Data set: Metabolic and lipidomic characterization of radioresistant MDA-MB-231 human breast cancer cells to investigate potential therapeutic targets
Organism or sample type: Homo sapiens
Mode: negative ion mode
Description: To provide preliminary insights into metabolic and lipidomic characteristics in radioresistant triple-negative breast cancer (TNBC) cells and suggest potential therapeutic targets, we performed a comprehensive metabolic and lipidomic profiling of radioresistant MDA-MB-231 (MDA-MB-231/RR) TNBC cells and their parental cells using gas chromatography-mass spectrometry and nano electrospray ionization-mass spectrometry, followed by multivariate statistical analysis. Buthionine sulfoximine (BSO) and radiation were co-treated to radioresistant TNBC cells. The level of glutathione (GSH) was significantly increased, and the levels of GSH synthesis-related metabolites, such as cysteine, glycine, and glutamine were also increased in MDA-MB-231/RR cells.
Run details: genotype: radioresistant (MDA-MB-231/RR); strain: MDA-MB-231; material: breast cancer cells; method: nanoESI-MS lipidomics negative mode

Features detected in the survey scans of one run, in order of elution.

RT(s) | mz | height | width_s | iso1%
103 | 1067.9 | 3.1e3 | 14 | -
103 | 1066.9 | 2.8e3 | 13 | -
103 | 757.9 | 3.7e3 | 3 | -
103 | 634.0 | 2.9e3 | 11 | -
103 | 864.5 | 2.8e3 | 6 | -
103 | 590.5 | 3.6e3 | 5 | -
103 | 819.5 | 3.4e3 | 5 | -
103 | 598.1 | 3.3e3 | 8 | -
103 | 617.9 | 2.7e3 | 8 | -
104 | 886.6 | 5.8e3 | 8 | 77
104 | 614.0 | 4.7e3 | 8 | -
104 | 510.1 | 3.0e3 | 12 | -
104 | 589.4 | 2.6e3 | 1 | -
104 | 747.6 | 6.5e3 | 3 | -
104 | 538.4 | 5.4e3 | 4 | -
104 | 590.2 | 5.2e3 | 6 | -
104 | 631.0 | 4.1e3 | 5 | -
104 | 809.4 | 3.2e3 | 4 | -
104 | 831.9 | 2.9e3 | 4 | -
104 | 1063.6 | 2.9e3 | 3 | -
104 | 807.8 | 6.7e3 | 13 | -
104 | 596.4 | 4.7e3 | 1 | -
104 | 761.7 | 3.7e3 | 3 | -
104 | 625.5 | 2.5e3 | 7 | -
104 | 552.2 | 4.0e3 | 3 | -
104 | 819.4 | 3.8e3 | 3 | -
104 | 789.9 | 2.8e3 | 1 | -
104 | 861.6 | 2.6e3 | 7 | -
104 | 580.6 | 2.5e3 | 2 | -
104 | 785.2 | 5.8e3 | 3 | -
104 | 559.5 | 4.8e3 | 1 | -
104 | 722.6 | 3.3e3 | 3 | -
104 | 589.6 | 3.3e3 | 2 | -
104 | 775.6 | 3.2e3 | 4 | 56
104 | 508.9 | 6.3e3 | 11 | -
104 | 609.5 | 6.1e3 | 9 | -
104 | 552.6 | 2.9e3 | 3 | -
104 | 1069.1 | 2.5e3 | 10 | -
104 | 636.8 | 2.5e3 | 3 | -
104 | 567.0 | 5.4e3 | 4 | -
104 | 632.2 | 4.4e3 | 13 | -
104 | 1040.5 | 3.4e3 | 11 | -
104 | 637.0 | 3.0e3 | 8 | -
104 | 818.9 | 2.4e3 | 1 | -
104 | 511.0 | 5.4e3 | 8 | -
104 | 758.0 | 4.4e3 | 9 | -
104 | 592.6 | 3.5e3 | 2 | -
104 | 599.6 | 2.7e3 | 3 | -
104 | 635.0 | 2.7e3 | 3 | -
105 | 533.2 | 3.5e3 | 2 | -
105 | 775.5 | 3.2e3 | 5 | -
105 | 745.4 | 2.9e3 | 2 | -
105 | 548.1 | 2.8e3 | 14 | -
105 | 774.6 | 2.8e3 | 3 | -
105 | 888.5 | 2.6e3 | 2 | -
105 | 1062.3 | 2.6e3 | 5 | -
105 | 580.5 | 4.9e3 | 25 | -
105 | 809.5 | 4.0e3 | 10 | 65
105 | 555.1 | 2.6e3 | 4 | -
105 | 612.6 | 5.0e3 | 4 | -
105 | 576.1 | 4.5e3 | 4 | -
105 | 615.2 | 4.1e3 | 11 | -
105 | 792.3 | 2.6e3 | 12 | -
105 | 838.5 | 2.6e3 | 2 | 46
105 | 886.7 | 5.9e3 | 1 | -
105 | 776.6 | 3.4e3 | 4 | -
105 | 605.0 | 3.0e3 | 9 | -
105 | 1014.6 | 2.8e3 | 10 | -
105 | 831.6 | 2.6e3 | 5 | -
105 | 591.5 | 2.4e3 | 2 | -
105 | 608.4 | 6.8e3 | 8 | -
105 | 538.1 | 6.4e3 | 14 | -
105 | 607.2 | 5.7e3 | 5 | -
105 | 538.3 | 5.5e3 | 1 | -
105 | 580.0 | 4.2e3 | 5 | -
105 | 762.4 | 3.6e3 | 6 | -
105 | 810.0 | 3.4e3 | 2 | 78
105 | 1064.7 | 3.3e3 | 8 | -
105 | 804.7 | 2.6e3 | 2 | -
105 | 577.0 | 3.6e3 | 9 | -
105 | 805.7 | 3.3e3 | 18 | -
105 | 818.7 | 3.0e3 | 1 | -
105 | 592.7 | 2.9e3 | 4 | -
105 | 1012.4 | 2.7e3 | 7 | -
105 | 507.0 | 2.6e3 | 6 | -
105 | 887.5 | 5.4e3 | 3 | -
105 | 559.8 | 4.7e3 | 3 | -
105 | 886.3 | 3.5e3 | 1 | -
105 | 600.1 | 3.5e3 | 10 | -
105 | 534.0 | 3.1e3 | 1 | -
105 | 766.6 | 3.0e3 | 6 | -
105 | 614.1 | 5.2e3 | 15 | -
105 | 560.3 | 4.9e3 | 4 | -
105 | 591.2 | 4.2e3 | 9 | -
105 | 579.1 | 3.6e3 | 9 | -
105 | 540.1 | 3.5e3 | 11 | -
105 | 1086.7 | 2.4e3 | 10 | -
106 | 750.6 | 3.4e3 | 6 | -
106 | 721.5 | 3.0e3 | 3 | -
106 | 508.5 | 2.9e3 | 4 | -
106 | 540.4 | 2.8e3 | 2 | -
106 | 588.1 | 5.4e3 | 13 | -
106 | 551.9 | 2.9e3 | 4 | -
106 | 606.9 | 6.7e3 | 12 | -
106 | 595.0 | 4.6e3 | 4 | -
106 | 762.4 | 3.3e3 | 5 | -
106 | 578.3 | 4.8e3 | 1 | -
106 | 550.2 | 4.4e3 | 8 | -
106 | 615.1 | 3.3e3 | 8 | -
106 | 1066.1 | 3.0e3 | 9 | -
106 | 640.1 | 2.9e3 | 9 | -
106 | 1085.2 | 2.9e3 | 2 | -
106 | 760.6 | 5.7e3 | 1 | -
106 | 616.1 | 5.2e3 | 7 | -
106 | 596.0 | 4.7e3 | 4 | -
106 | 758.1 | 4.2e3 | 11 | -
106 | 750.6 | 4.2e3 | 6 | 42
106 | 613.5 | 3.7e3 | 2 | -
106 | 806.5 | 3.6e3 | 9 | -
106 | 604.9 | 3.0e3 | 6 | -
106 | 805.9 | 2.6e3 | 1 | -
106 | 666.2 | 2.6e3 | 5 | -
106 | 558.1 | 5.0e3 | 8 | -
106 | 592.4 | 3.1e3 | 1 | -
106 | 832.4 | 2.7e3 | 3 | -
106 | 837.4 | 2.6e3 | 4 | 65
106 | 536.1 | 6.4e3 | 1 | -
106 | 615.6 | 3.5e3 | 1 | -
106 | 773.5 | 3.0e3 | 1 | -
106 | 836.4 | 3.0e3 | 1 | 55
106 | 624.0 | 2.5e3 | 7 | -
106 | 590.4 | 4.1e3 | 1 | -
106 | 534.1 | 4.0e3 | 3 | -
106 | 861.6 | 3.7e3 | 3 | -
106 | 589.8 | 3.6e3 | 2 | -
106 | 832.7 | 2.8e3 | 10 | -
107 | 596.3 | 5.7e3 | 3 | -
107 | 789.4 | 5.5e3 | 12 | 77
107 | 606.6 | 5.1e3 | 2 | -
107 | 808.9 | 4.7e3 | 5 | -
107 | 588.5 | 3.8e3 | 5 | -
107 | 510.3 | 3.2e3 | 6 | -
107 | 810.3 | 2.9e3 | 8 | -
107 | 635.7 | 2.4e3 | 4 | -
107 | 748.5 | 6.6e3 | 5 | -
107 | 557.0 | 6.0e3 | 6 | -
107 | 810.3 | 3.2e3 | 7 | -
107 | 631.8 | 3.0e3 | 1 | -
107 | 567.0 | 5.6e3 | 9 | -
107 | 863.6 | 4.9e3 | 5 | -
107 | 605.9 | 3.1e3 | 5 | -
107 | 1063.4 | 2.7e3 | 4 | -
107 | 1063.0 | 2.5e3 | 6 | -
107 | 537.9 | 4.9e3 | 5 | -
107 | 885.1 | 4.4e3 | 1 | -
107 | 719.6 | 4.2e3 | 9 | -
107 | 595.2 | 4.0e3 | 11 | -
107 | 549.0 | 3.3e3 | 6 | -
107 | 533.2 | 3.2e3 | 3 | -
107 | 533.8 | 2.6e3 | 3 | -
107 | 1013.4 | 2.4e3 | 6 | -
107 | 593.6 | 4.3e3 | 1 | -
107 | 819.5 | 3.8e3 | 4 | -
107 | 575.8 | 3.7e3 | 4 | -
107 | 618.0 | 3.3e3 | 6 | 60
107 | 634.6 | 2.9e3 | 3 | -
107 | 1060.6 | 2.5e3 | 7 | -
107 | 509.1 | 5.7e3 | 10 | -
107 | 589.1 | 4.7e3 | 2 | -
107 | 790.0 | 4.4e3 | 7 | -
107 | 597.3 | 3.4e3 | 12 | -
107 | 836.7 | 2.9e3 | 4 | -
107 | 693.5 | 2.6e3 | 5 | -
107 | 718.6 | 4.8e3 | 5 | -
107 | 883.7 | 3.0e3 | 5 | -
107 | 604.6 | 2.5e3 | 3 | -
108 | 612.9 | 5.7e3 | 15 | -
108 | 550.7 | 3.1e3 | 6 | -
108 | 1067.1 | 2.9e3 | 7 | -
108 | 764.5 | 2.8e3 | 6 | -
108 | 568.8 | 2.8e3 | 2 | -
108 | 1039.7 | 2.6e3 | 11 | -
108 | 550.2 | 4.5e3 | 6 | -
108 | 835.6 | 4.3e3 | 7 | -
108 | 630.3 | 3.5e3 | 10 | -
108 | 776.5 | 3.3e3 | 2 | -
108 | 592.1 | 4.9e3 | 8 | -
108 | 576.1 | 4.1e3 | 8 | -
108 | 863.7 | 3.8e3 | 2 | -
108 | 775.6 | 3.6e3 | 5 | -
108 | 512.1 | 3.0e3 | 9 | -
108 | 579.5 | 2.8e3 | 2 | -
108 | 806.0 | 2.8e3 | 10 | -
108 | 1039.8 | 2.6e3 | 4 | -
108 | 579.1 | 3.9e3 | 6 | -
108 | 833.6 | 2.9e3 | 1 | -
108 | 612.3 | 5.6e3 | 3 | -
108 | 887.6 | 4.7e3 | 8 | -
108 | 511.5 | 4.2e3 | 1 | -
108 | 510.3 | 3.5e3 | 9 | -
108 | 632.0 | 3.3e3 | 8 | -
108 | 614.6 | 2.9e3 | 5 | -
108 | 509.8 | 2.6e3 | 3 | -
108 | 766.5 | 2.5e3 | 5 | -
108 | 818.6 | 4.3e3 | 2 | -
108 | 784.4 | 3.6e3 | 7 | -
108 | 810.6 | 3.0e3 | 4 | 58
108 | 587.8 | 6.3e3 | 11 | -
108 | 553.1 | 3.0e3 | 6 | -
108 | 1041.1 | 2.4e3 | 4 | -
108 | 785.2 | 6.1e3 | 2 | -
108 | 568.2 | 5.3e3 | 9 | 50
108 | 836.5 | 3.2e3 | 5 | -
108 | 618.1 | 3.0e3 | 11 | -
108 | 1086.6 | 2.7e3 | 10 | -
109 | 808.5 | 4.9e3 | 7 | -
109 | 758.3 | 3.8e3 | 12 | -
109 | 633.1 | 3.6e3 | 1 | -
109 | 598.1 | 3.5e3 | 11 | -
109 | 592.1 | 5.1e3 | 10 | -
109 | 588.7 | 4.4e3 | 8 | -
109 | 774.4 | 2.9e3 | 8 | -
109 | 634.9 | 2.7e3 | 8 | -
109 | 831.3 | 2.6e3 | 6 | -
109 | 745.6 | 2.5e3 | 4 | -
109 | 666.1 | 2.4e3 | 6 | -
109 | 509.3 | 5.2e3 | 4 | -
109 | 758.5 | 3.8e3 | 7 | -
109 | 566.7 | 3.7e3 | 1 | -
109 | 861.5 | 3.1e3 | 4 | -
109 | 722.6 | 2.9e3 | 6 | 58
109 | 508.4 | 2.6e3 | 4 | -
109 | 761.2 | 5.1e3 | 11 | -
109 | 833.9 | 2.9e3 | 4 | -
109 | 558.7 | 6.8e3 | 1 | -
109 | 761.3 | 5.5e3 | 12 | -
109 | 588.9 | 3.9e3 | 13 | -
109 | 721.5 | 3.6e3 | 5 | -
109 | 512.3 | 2.6e3 | 3 | -
109 | 1085.5 | 2.6e3 | 5 | 77
109 | 626.2 | 2.5e3 | 10 | -
109 | 807.9 | 6.1e3 | 3 | -
109 | 818.4 | 5.1e3 | 8 | 61
109 | 551.0 | 3.8e3 | 8 | -
109 | 749.5 | 3.4e3 | 6 | -
109 | 1042.4 | 2.7e3 | 5 | -
109 | 718.6 | 5.2e3 | 3 | -
109 | 596.8 | 3.1e3 | 13 | -
109 | 750.6 | 3.1e3 | 3 | 65
110 | 511.1 | 5.4e3 | 6 | -
110 | 540.1 | 3.9e3 | 9 | 35
110 | 776.5 | 3.4e3 | 4 | -
110 | 599.3 | 2.6e3 | 3 | -
110 | 615.9 | 5.0e3 | 7 | -
110 | 580.9 | 4.0e3 | 12 | -
110 | 835.6 | 3.8e3 | 8 | -
110 | 596.9 | 3.5e3 | 6 | -
110 | 1038.3 | 2.9e3 | 8 | -
110 | 746.4 | 2.7e3 | 3 | -
110 | 532.8 | 2.4e3 | 5 | -
110 | 587.7 | 6.2e3 | 9 | -
110 | 582.4 | 5.7e3 | 2 | -
110 | 540.0 | 3.2e3 | 3 | -
110 | 831.9 | 3.1e3 | 3 | -
110 | 1067.9 | 3.0e3 | 27 | -
110 | 607.7 | 4.3e3 | 2 | -
110 | 809.6 | 3.5e3 | 5 | -
110 | 552.2 | 3.4e3 | 7 | -
110 | 834.2 | 3.4e3 | 3 | -
110 | 785.3 | 6.6e3 | 2 | -
110 | 590.3 | 4.4e3 | 1 | -
110 | 784.3 | 4.0e3 | 4 | -
110 | 775.6 | 3.2e3 | 3 | -
110 | 1066.4 | 3.2e3 | 11 | -
110 | 639.9 | 2.6e3 | 5 | -
110 | 594.5 | 6.8e3 | 1 | 48
110 | 807.4 | 6.1e3 | 5 | 68
110 | 886.6 | 5.3e3 | 4 | -
110 | 631.0 | 3.9e3 | 9 | -
110 | 719.5 | 3.2e3 | 2 | -
110 | 615.3 | 2.9e3 | 1 | -
110 | 637.2 | 2.8e3 | 10 | -
110 | 833.3 | 2.6e3 | 4 | -
110 | 511.7 | 2.5e3 | 2 | -
110 | 750.6 | 4.5e3 | 8 | -
110 | 836.7 | 3.0e3 | 3 | -
110 | 569.1 | 2.6e3 | 5 | -
111 | 721.5 | 3.4e3 | 4 | -
111 | 888.6 | 3.3e3 | 4 | -
111 | 591.3 | 3.2e3 | 4 | -
111 | 831.5 | 2.9e3 | 5 | -
111 | 507.2 | 2.6e3 | 5 | -
111 | 622.1 | 2.6e3 | 5 | -
111 | 790.4 | 4.9e3 | 6 | 53
111 | 809.0 | 4.5e3 | 5 | -
111 | 593.4 | 2.9e3 | 4 | -
111 | 639.4 | 2.5e3 | 8 | -
111 | 747.5 | 6.5e3 | 4 | -
111 | 578.0 | 5.4e3 | 1 | -
111 | 808.3 | 5.3e3 | 7 | -
111 | 533.0 | 3.5e3 | 4 | -
111 | 1040.5 | 3.4e3 | 9 | -
111 | 1065.8 | 3.0e3 | 3 | -
111 | 911.6 | 2.6e3 | 2 | -
111 | 766.5 | 2.4e3 | 5 | -
111 | 744.6 | 2.4e3 | 3 | -
111 | 611.7 | 6.1e3 | 8 | -
111 | 606.5 | 5.2e3 | 7 | -
111 | 632.6 | 3.4e3 | 4 | -
111 | 776.6 | 2.5e3 | 4 | -
111 | 818.4 | 3.8e3 | 2 | -
111 | 749.7 | 3.3e3 | 7 | -
111 | 533.5 | 3.0e3 | 4 | -
111 | 864.5 | 2.9e3 | 7 | -
111 | 1069.3 | 2.9e3 | 5 | -
111 | 552.0 | 3.2e3 | 4 | -
111 | 568.1 | 5.2e3 | 7 | -
111 | 595.2 | 5.0e3 | 7 | -
111 | 613.9 | 4.7e3 | 4 | 55
111 | 534.1 | 3.9e3 | 7 | -
111 | 615.2 | 3.3e3 | 2 | -
111 | 720.5 | 3.0e3 | 6 | -
111 | 638.2 | 2.5e3 | 3 | -
112 | 632.9 | 5.4e3 | 3 | -
112 | 759.2 | 3.6e3 | 6 | -
112 | 805.2 | 2.9e3 | 4 | -
112 | 818.4 | 4.5e3 | 3 | -
112 | 624.1 | 2.6e3 | 12 | -
112 | 596.2 | 6.3e3 | 8 | 61
112 | 592.3 | 4.7e3 | 4 | -
112 | 576.1 | 4.1e3 | 5 | -
112 | 589.3 | 3.2e3 | 2 | -
112 | 1041.1 | 2.9e3 | 7 | -
112 | 1037.1 | 2.8e3 | 18 | 100
112 | 693.6 | 2.7e3 | 6 | -
112 | 622.6 | 2.6e3 | 3 | -
112 | 629.9 | 2.6e3 | 6 | -
112 | 612.1 | 6.2e3 | 10 | -
112 | 761.4 | 5.6e3 | 3 | 61
112 | 607.6 | 4.0e3 | 2 | -
112 | 766.5 | 3.0e3 | 7 | -
112 | 634.0 | 2.8e3 | 9 | -
112 | 569.5 | 2.7e3 | 3 | -
112 | 569.3 | 2.7e3 | 4 | -
112 | 609.5 | 6.0e3 | 2 | -
112 | 534.2 | 4.1e3 | 5 | -
112 | 784.8 | 3.9e3 | 6 | -
112 | 784.6 | 3.5e3 | 8 | -
112 | 886.5 | 5.5e3 | 2 | -
112 | 589.9 | 4.8e3 | 4 | -
112 | 718.6 | 4.5e3 | 5 | -
112 | 863.4 | 3.6e3 | 2 | -
112 | 863.6 | 3.6e3 | 6 | -
112 | 1038.6 | 3.4e3 | 3 | -
112 | 747.7 | 6.8e3 | 1 | -
112 | 748.6 | 5.9e3 | 8 | -
112 | 863.8 | 3.8e3 | 3 | -
112 | 533.3 | 3.0e3 | 12 | -
112 | 576.6 | 2.8e3 | 2 | -
112 | 636.4 | 2.5e3 | 5 | -
112 | 630.7 | 3.7e3 | 5 | -
113 | 807.6 | 5.9e3 | 3 | -
113 | 580.6 | 3.7e3 | 1 | -
113 | 775.5 | 3.3e3 | 2 | -
113 | 634.0 | 2.9e3 | 11 | -
113 | 832.4 | 2.7e3 | 7 | -
113 | 693.5 | 2.6e3 | 4 | -
113 | 550.3 | 4.5e3 | 5 | 57
113 | 745.4 | 2.8e3 | 7 | -
113 | 640.0 | 2.7e3 | 9 | -
113 | 508.7 | 3.5e3 | 2 | -
113 | 883.6 | 2.8e3 | 5 | -
113 | 844.4 | 2.5e3 | 3 | -
113 | 807.0 | 5.8e3 | 3 | -
113 | 550.0 | 4.6e3 | 4 | -
113 | 582.3 | 5.3e3 | 1 | -
113 | 784.6 | 3.1e3 | 1 | -
113 | 618.0 | 2.8e3 | 6 | -
113 | 773.6 | 2.7e3 | 5 | -
113 | 883.6 | 2.7e3 | 2 | -
113 | 1087.5 | 2.6e3 | 4 | -
113 | 576.0 | 4.5e3 | 7 | -
113 | 641.2 | 2.7e3 | 9 | -
113 | 509.1 | 6.0e3 | 5 | -
113 | 833.5 | 3.2e3 | 6 | -
113 | 1064.4 | 2.6e3 | 6 | -
113 | 831.8 | 2.4e3 | 2 | -
113 | 509.2 | 5.1e3 | 3 | -
113 | 617.1 | 3.5e3 | 11 | -
113 | 590.7 | 2.5e3 | 1 | -
114 | 612.4 | 5.6e3 | 9 | -
114 | 613.1 | 5.3e3 | 4 | -
114 | 861.6 | 2.8e3 | 6 | -
114 | 556.9 | 5.3e3 | 7 | -
114 | 511.1 | 5.1e3 | 6 | -
114 | 552.1 | 3.9e3 | 11 | -
114 | 632.9 | 3.8e3 | 7 | -
114 | 632.4 | 3.2e3 | 3 | -
114 | 607.0 | 6.3e3 | 14 | -
114 | 535.7 | 5.1e3 | 1 | -
